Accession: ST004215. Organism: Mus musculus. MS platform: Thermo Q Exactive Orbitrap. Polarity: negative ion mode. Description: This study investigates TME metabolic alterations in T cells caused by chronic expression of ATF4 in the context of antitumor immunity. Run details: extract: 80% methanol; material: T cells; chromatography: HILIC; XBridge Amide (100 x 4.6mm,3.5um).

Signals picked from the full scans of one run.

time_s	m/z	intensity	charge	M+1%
231	372.2391	1.4e5	-	-
231	431.1349	1.3e5	-	-
231	556.3057	1.3e5	-	-
231	343.0890	1.3e5	-	-
231	235.0975	1.2e5	-	-
231	786.5341	1.1e5	-	-
231	340.1533	1.1e5	-	-
231	287.2225	1.0e5	-	-
231	762.5903	1.0e5	-	-
231	241.1444	9.2e4	-	-
231	506.2888	8.8e4	-	-
231	183.1026	8.5e4	-	-
231	336.1276	8.5e4	-	-
231	147.0122	8.5e4	-	-
231	172.0615	8.2e4	-	-
231	812.5482	8.1e4	-	-
231	213.1132	8.0e4	-	-
231	217.1446	6.9e4	-	-
231	154.0873	6.9e4	-	-
231	243.1236	6.7e4	-	-
231	347.0905	6.5e4	-	-
231	197.0820	6.3e4	-	-
231	211.0977	5.7e4	-	-
231	197.1183	5.3e4	-	-
231	99.0086	5.3e4	-	-
231	164.0790	5.0e4	-	-
231	127.0765	4.9e4	-	-
231	203.1287	4.9e4	-	-
231	129.0598	4.9e4	-	-
231	189.1132	4.7e4	-	-
231	159.9653	3.6e4	-	-
231	213.0767	3.4e4	-	-
232	258.1709	2.5e5	-	-
232	291.1559	1.9e5	-	-
232	301.1584	1.6e5	-	-
232	343.2138	8.6e4	-	-
232	215.0925	7.8e4	-	-
232	163.0401	7.5e4	-	-
232	321.1668	5.7e4	-	-
232	165.0670	4.6e4	-	-
232	119.1712	3.3e4	-	-
234	201.0255	3.2e5	-	-
234	217.0029	2.5e5	-	-
234	129.9307	2.3e5	-	-
234	264.1371	1.4e5	-	-
234	116.0677	1.1e5	-	-
234	115.9398	8.2e4	-	-
234	160.8969	6.2e4	-	-
234	187.0612	4.2e4	-	-
234	153.0306	3.7e4	-	-
234	229.1083	3.1e4	-	-
236	121.0238	1.8e5	-	-
236	130.1267	1.5e5	-	-
236	162.8939	6.7e4	-	-
236	116.1049	5.5e4	-	-
236	447.1299	4.6e4	-	-
236	170.0823	3.7e4	-	-
237	271.1912	6.7e4	-	-
237	708.6541	5.9e4	-	-
237	164.0646	3.5e4	-	-
237	198.1498	3.5e4	-	-
237	804.5808	3.2e4	-	-
239	130.1044	9.9e4	-	-
239	120.9927	9.2e4	-	-
239	711.6287	5.6e4	-	-
239	89.0147	4.9e4	-	-
239	119.0393	3.8e4	-	-
239	125.0437	2.9e4	-	-
239	274.1195	2.4e4	-	-
241	121.0222	1.1e5	-	-
241	120.8912	1.0e5	-	-
241	121.0441	7.7e4	-	-
241	121.0376	6.3e4	-	-
241	130.0720	4.7e4	-	-
241	77.0156	4.0e4	-	-
241	295.1398	3.6e4	-	-
241	206.0821	3.3e4	-	-
241	761.5227	2.8e4	-	-
242	222.0981	1.1e5	-	-
242	241.1808	3.8e4	-	-
242	281.0220	3.4e4	-	-
244	115.0037	4.0e5	-	-
244	130.0822	3.8e5	-	-
244	121.1692	2.5e5	-	-
244	185.0819	1.9e5	-	-
244	121.0647	1.3e5	-	-
244	130.0702	1.0e5	-	-
244	356.1034	9.9e4	-	-
244	121.0138	9.4e4	-	-
244	199.0974	9.2e4	-	-
244	228.0643	5.7e4	-	-
244	116.1060	4.8e4	-	-
244	233.1545	4.1e4	-	-
244	146.0902	3.6e4	-	-
244	199.0610	3.6e4	-	-
244	116.0575	3.4e4	-	-
244	131.0662	3.3e4	-	-
244	684.6098	3.2e4	-	-
244	181.0871	2.8e4	-	-
244	132.0666	2.6e4	-	-
244	91.0554	2.5e4	-	-
246	219.0064	3.3e5	1	10
246	116.0677	1.1e5	-	-
246	116.0774	4.3e4	-	-
246	89.9959	3.6e4	-	-
247	121.0331	2.7e5	-	-
247	123.0337	1.9e5	-	-
247	120.9936	1.2e5	-	-
247	244.1551	5.3e4	-	-
247	205.0727	4.0e4	-	-
247	794.5797	3.1e4	-	-
249	130.0511	3.2e5	-	-
249	89.0025	8.0e4	-	-
249	89.0152	6.7e4	-	-
249	121.0197	4.9e4	-	-
249	144.0414	4.7e4	-	-
249	190.0508	3.2e4	-	-
249	152.0645	2.2e4	-	-
251	77.0398	3.3e5	-	-
251	121.0340	3.2e5	-	-
251	157.0869	2.5e5	-	-
251	121.0154	8.1e4	-	-
251	257.1757	6.0e4	-	-
251	143.9914	4.3e4	-	-
251	135.0503	4.2e4	-	-
251	359.0780	3.9e4	-	-
251	201.0768	3.5e4	-	-
251	279.2328	3.2e4	-	-
251	127.9964	2.9e4	-	-
251	740.5251	2.8e4	-	-
251	187.0511	2.0e4	-	-
252	130.0829	3.7e5	-	-
252	203.0325	2.9e5	-	-
252	121.0253	2.8e5	-	-
252	89.0275	2.2e5	-	-
252	130.0982	6.0e4	-	-
252	156.9975	4.7e4	-	-
252	265.0479	4.2e4	-	-
252	118.0759	3.6e4	-	-
252	709.6126	3.6e4	-	-
252	138.0561	3.2e4	-	-
252	712.6324	3.0e4	-	-
252	142.0411	2.3e4	-	-
254	120.8889	1.6e5	-	-
254	88.9360	1.3e5	-	-
254	116.2028	9.5e4	-	-
254	162.9398	8.7e4	-	-
254	277.1402	7.1e4	-	-
254	202.1083	5.8e4	-	-
254	746.5162	3.8e4	-	-
254	812.5478	3.5e4	-	-
254	227.1036	3.5e4	-	-
254	764.5264	3.5e4	-	-
254	847.6326	3.2e4	-	-
254	195.0873	3.1e4	-	-
254	124.0040	3.0e4	-	-
254	199.0723	2.7e4	-	-
254	221.0045	2.6e4	-	-
256	121.0257	2.4e5	-	-
256	121.0662	1.0e5	-	-
256	89.0018	9.9e4	-	-
256	89.0478	7.5e4	-	-
256	250.1214	4.2e4	-	-
258	130.1283	1.2e5	-	-
258	116.0759	1.0e5	-	-
258	123.0087	3.7e4	-	-
258	173.0931	3.7e4	-	-
258	119.0392	3.6e4	-	-
258	175.0612	2.9e4	-	-
258	684.6088	2.7e4	-	-
258	195.0773	2.6e4	-	-
258	125.0011	2.5e4	-	-
259	130.0480	1.2e5	-	-
259	161.0819	3.1e4	-	-
261	145.0982	3.6e5	1	9
261	130.0705	8.2e4	-	-
261	135.9208	5.6e4	-	-
261	701.5357	3.2e4	-	-
261	119.0313	2.9e4	-	-
261	206.0069	2.5e4	-	-
261	181.0981	2.4e4	-	-
261	142.0257	2.4e4	-	-
261	227.0923	2.0e4	-	-
261	267.0907	2.0e4	-	-
263	195.8108	4.2e5	-	-
263	199.8049	2.7e5	-	-
263	101.0607	1.5e5	-	-
263	162.8391	1.1e5	-	-
263	496.2813	7.5e4	-	-
263	119.9470	6.2e4	-	-
263	133.0756	3.8e4	-	-
263	143.0461	3.4e4	-	-
263	94.9807	2.9e4	-	-
263	140.0717	2.7e4	-	-
263	136.9913	2.6e4	-	-
264	119.0393	3.9e4	-	-
264	121.9440	2.2e4	-	-
266	89.1129	1.8e5	-	-
266	121.0448	5.1e4	-	-
268	89.0275	1.9e5	1	13
